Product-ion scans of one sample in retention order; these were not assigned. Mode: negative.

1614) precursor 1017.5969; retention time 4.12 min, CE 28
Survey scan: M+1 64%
214.0487 / 6; 283.2433 / 17; 327.2335 / 32; 524.2790 / 100; 525.2802 / 11

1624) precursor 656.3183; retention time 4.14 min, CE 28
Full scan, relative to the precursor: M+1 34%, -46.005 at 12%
68.9949 / 13; 112.9860 / 100

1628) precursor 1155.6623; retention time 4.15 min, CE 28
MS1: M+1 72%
168.0430 / 4; 224.0691 / 17; 242.0790 / 11; 259.2426 / 5; 283.2430 / 18; 300.9432 / 8; 300.9846 / 7; 303.2336 / 100; 304.2372 / 7; 327.2336 / 34; 528.3099 / 72; 529.3193 / 6; 552.3099 / 90; 553.3112 / 6; 588.3308 / 55; 612.3292 / 55; 613.3364 / 7

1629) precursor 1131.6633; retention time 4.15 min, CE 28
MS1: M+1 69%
213.7617 / 9; 242.0789 / 5; 259.2431 / 8; 303.2337 / 100; 303.2732 / 4; 304.2366 / 9; 528.3097 / 66; 529.3127 / 8; 588.3309 / 54; 589.3315 / 6

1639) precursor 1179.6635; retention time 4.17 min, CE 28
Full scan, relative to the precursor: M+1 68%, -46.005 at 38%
213.1741 / 11; 213.1978 / 6; 224.0694 / 15; 283.2448 / 23; 300.9580 / 10; 327.2336 / 33; 552.3097 / 100; 553.3138 / 13; 612.3326 / 53

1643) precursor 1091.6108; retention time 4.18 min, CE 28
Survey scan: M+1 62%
212.9172 / 13; 214.0492 / 7; 283.2432 / 16; 300.9748 / 5; 327.2332 / 30; 524.2787 / 100; 525.2799 / 8

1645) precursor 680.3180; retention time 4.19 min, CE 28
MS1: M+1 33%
68.9949 / 9; 112.9860 / 100

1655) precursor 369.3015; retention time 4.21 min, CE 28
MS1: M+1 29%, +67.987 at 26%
57.0347 / 11; 59.0140 / 14; 83.9656 / 4; 87.0090 / 8; 128.0851 / 4; 300.9795 / 10; 311.2224 / 7; 311.2604 / 93; 312.2628 / 5; 325.2758 / 5; 351.2511 / 4; 351.2917 / 58; 369.3065 / 100

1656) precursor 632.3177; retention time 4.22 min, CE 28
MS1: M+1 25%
68.9949 / 9; 112.9861 / 100

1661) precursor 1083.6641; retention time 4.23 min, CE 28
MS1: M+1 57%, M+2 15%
279.2333 / 100; 280.2363 / 6; 504.3104 / 41; 564.3312 / 36

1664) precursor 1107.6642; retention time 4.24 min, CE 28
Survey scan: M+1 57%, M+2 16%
279.2337 / 100; 280.2353 / 8; 303.2341 / 64; 396.6661 / 7; 402.9785 / 6; 504.0313 / 7; 504.3091 / 39; 509.8826 / 7; 528.3114 / 34; 555.5773 / 7; 564.3311 / 39; 588.3264 / 32; 1039.0646 / 7

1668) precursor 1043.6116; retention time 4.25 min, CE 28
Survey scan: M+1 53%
78.9588 / 5; 196.0385 / 13; 283.2437 / 13; 327.2339 / 25; 524.2792 / 100; 525.2828 / 11

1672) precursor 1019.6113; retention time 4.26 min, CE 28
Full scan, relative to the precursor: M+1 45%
214.0490 / 6; 259.2436 / 8; 303.2339 / 91; 304.2372 / 7; 500.2794 / 100; 501.2831 / 9

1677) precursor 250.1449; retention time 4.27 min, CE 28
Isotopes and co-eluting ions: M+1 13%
62.5360 / 1; 250.1452 / 100

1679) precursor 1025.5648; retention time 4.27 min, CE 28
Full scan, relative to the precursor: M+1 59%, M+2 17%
78.9586 / 7; 140.0123 / 5; 196.0383 / 16; 214.0489 / 8; 259.2434 / 7; 283.2430 / 14; 303.2337 / 72; 304.2366 / 5; 327.2335 / 23; 500.2790 / 77; 501.2827 / 7; 524.2788 / 100; 525.2833 / 11

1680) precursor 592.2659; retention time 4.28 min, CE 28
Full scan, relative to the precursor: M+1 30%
59.0141 / 4; 61.9882 / 7; 78.9588 / 14; 87.0087 / 4; 112.9859 / 8; 140.0117 / 7; 196.0380 / 26; 214.0493 / 4; 217.2734 / 5; 283.2444 / 19; 327.2341 / 30; 524.2792 / 100; 525.2807 / 9; 592.2617 / 17

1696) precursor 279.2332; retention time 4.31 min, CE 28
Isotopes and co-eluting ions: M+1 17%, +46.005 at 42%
279.1227 / 3; 279.1602 / 4; 279.2024 / 3; 279.2335 / 100

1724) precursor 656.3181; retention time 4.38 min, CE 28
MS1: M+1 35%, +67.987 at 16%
61.9882 / 7; 68.9949 / 11; 100.9342 / 4; 112.9860 / 100; 212.9855 / 7; 213.0106 / 4

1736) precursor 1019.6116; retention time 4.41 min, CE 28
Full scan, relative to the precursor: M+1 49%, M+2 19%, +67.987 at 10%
279.2334 / 100; 280.2363 / 6; 476.2785 / 57; 477.2818 / 5

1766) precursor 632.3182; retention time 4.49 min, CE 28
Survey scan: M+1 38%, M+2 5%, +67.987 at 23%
61.9882 / 12; 68.9948 / 9; 112.9860 / 100

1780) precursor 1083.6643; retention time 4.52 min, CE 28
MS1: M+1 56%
213.1994 / 4; 224.0701 / 9; 279.2334 / 100; 280.2376 / 6; 504.3106 / 66; 505.3181 / 4; 564.3309 / 49; 565.3367 / 6

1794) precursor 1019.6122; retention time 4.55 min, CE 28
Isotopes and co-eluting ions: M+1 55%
78.9585 / 4; 196.0383 / 13; 259.2435 / 6; 303.2338 / 62; 500.2795 / 100; 501.2826 / 10

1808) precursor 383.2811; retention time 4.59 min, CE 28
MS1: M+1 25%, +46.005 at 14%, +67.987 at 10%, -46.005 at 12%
57.0346 / 7; 59.0140 / 11; 68.9950 / 7; 73.0287 / 7; 87.0088 / 11; 112.9856 / 14; 116.1312 / 6; 150.1902 / 6; 281.2526 / 6; 309.2435 / 16; 321.2797 / 9; 337.2757 / 7; 347.2595 / 23; 365.2698 / 20; 365.3137 / 9; 383.2755 / 100

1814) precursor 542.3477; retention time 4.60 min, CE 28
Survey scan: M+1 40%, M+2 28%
61.9882 / 14; 68.9948 / 6; 78.9587 / 20; 100.9261 / 4; 112.9856 / 20; 168.0437 / 31; 214.8363 / 7; 214.8567 / 5; 300.9835 / 5; 393.2418 / 6; 482.3261 / 100; 483.3295 / 6; 542.3435 / 6

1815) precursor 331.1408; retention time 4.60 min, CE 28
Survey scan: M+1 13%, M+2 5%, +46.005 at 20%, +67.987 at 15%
59.0141 / 75; 73.0287 / 42; 87.0087 / 100; 97.0662 / 42; 99.0454 / 60; 112.9861 / 81; 113.0611 / 32; 119.0567 / 39; 214.8907 / 81; 295.8813 / 34; 300.9645 / 47; 301.7623 / 34; 331.1375 / 78

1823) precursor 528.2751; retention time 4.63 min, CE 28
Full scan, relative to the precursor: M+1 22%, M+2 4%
57.0348 / 5; 59.0141 / 9; 61.9883 / 13; 68.9950 / 6; 78.9587 / 11; 87.0090 / 5; 112.9859 / 20; 128.0526 / 4; 140.0120 / 13; 196.0374 / 7; 216.9625 / 6; 241.2174 / 6; 242.0434 / 11; 242.2215 / 10; 243.2225 / 8; 259.2433 / 9; 303.2339 / 100; 303.2730 / 6; 304.2382 / 8; 467.2962 / 7; 468.3020 / 14; 528.2761 / 50

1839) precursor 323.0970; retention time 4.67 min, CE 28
83.9616 / 5; 87.0091 / 6; 99.9261 / 80; 100.9337 / 29; 115.9208 / 21; 116.9290 / 73; 145.0508 / 5; 214.1930 / 10; 277.1671 / 7; 279.2340 / 5; 285.1791 / 5; 297.2650 / 5; 300.9568 / 8; 305.0883 / 10; 323.0960 / 100

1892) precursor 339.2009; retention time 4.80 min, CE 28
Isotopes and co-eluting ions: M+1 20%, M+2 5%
183.0123 / 3; 339.2006 / 100

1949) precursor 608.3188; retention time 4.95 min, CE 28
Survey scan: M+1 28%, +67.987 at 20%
61.9883 / 7; 68.9948 / 8; 112.9861 / 100; 255.2335 / 8; 608.3206 / 5

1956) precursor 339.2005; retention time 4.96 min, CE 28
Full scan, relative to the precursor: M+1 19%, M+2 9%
83.0501 / 1; 183.0126 / 3; 277.2156 / 1; 295.2644 / 1; 300.9456 / 1; 300.9815 / 1; 339.2007 / 100

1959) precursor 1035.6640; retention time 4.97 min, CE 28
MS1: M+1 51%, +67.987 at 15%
255.2333 / 100; 256.2368 / 5; 480.3099 / 37; 540.3311 / 35

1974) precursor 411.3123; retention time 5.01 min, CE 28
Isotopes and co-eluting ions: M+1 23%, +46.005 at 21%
57.0348 / 45; 59.0141 / 68; 73.0290 / 25; 112.9853 / 16; 113.0613 / 34; 214.0576 / 33; 297.2446 / 100; 311.2570 / 15; 325.2757 / 12; 338.4130 / 9; 349.3131 / 14; 351.2910 / 19; 353.2695 / 31; 365.3042 / 14; 393.3040 / 26

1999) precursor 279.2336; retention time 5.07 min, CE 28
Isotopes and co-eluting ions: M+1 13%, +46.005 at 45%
58.9398 / 3; 279.2336 / 100

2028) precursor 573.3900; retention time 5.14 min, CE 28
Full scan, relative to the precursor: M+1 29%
112.9863 / 4; 288.2931 / 100; 289.2964 / 6; 513.3694 / 45; 573.3937 / 8

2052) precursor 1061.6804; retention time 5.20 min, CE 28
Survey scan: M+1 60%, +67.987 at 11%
224.0698 / 7; 242.0799 / 5; 255.2332 / 62; 281.2491 / 100; 282.2531 / 6; 480.3102 / 43; 506.3253 / 38; 540.3312 / 29; 566.3466 / 39; 567.3498 / 4

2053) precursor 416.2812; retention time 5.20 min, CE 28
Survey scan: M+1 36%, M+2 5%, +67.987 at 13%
78.0961 / 16; 80.0015 / 13; 87.0089 / 26; 250.0302 / 16; 300.9658 / 100

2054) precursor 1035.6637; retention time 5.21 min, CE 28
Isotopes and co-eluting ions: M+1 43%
224.0697 / 9; 255.2333 / 100; 256.2362 / 5; 480.3102 / 64; 481.3154 / 4; 540.3317 / 42

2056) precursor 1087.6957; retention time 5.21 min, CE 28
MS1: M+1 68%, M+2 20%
96.9600 / 5; 281.2490 / 100; 282.2522 / 6; 506.3266 / 41; 507.3302 / 5; 566.3480 / 39; 567.3472 / 6

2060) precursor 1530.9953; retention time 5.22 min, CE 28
224.0696 / 8; 255.2332 / 100; 256.2367 / 4; 480.3100 / 67; 540.3315 / 51

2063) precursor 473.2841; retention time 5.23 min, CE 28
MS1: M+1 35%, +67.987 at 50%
205.1594 / 1; 300.9722 / 2; 457.2558 / 1; 458.2601 / 1; 473.2832 / 100

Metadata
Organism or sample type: Mus musculus
Mass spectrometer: Thermo Q Exactive HF hybrid Orbitrap
Study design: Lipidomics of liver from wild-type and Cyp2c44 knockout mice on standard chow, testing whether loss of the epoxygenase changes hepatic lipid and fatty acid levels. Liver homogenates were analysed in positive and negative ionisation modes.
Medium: standard chow diet
Material: liver
Study: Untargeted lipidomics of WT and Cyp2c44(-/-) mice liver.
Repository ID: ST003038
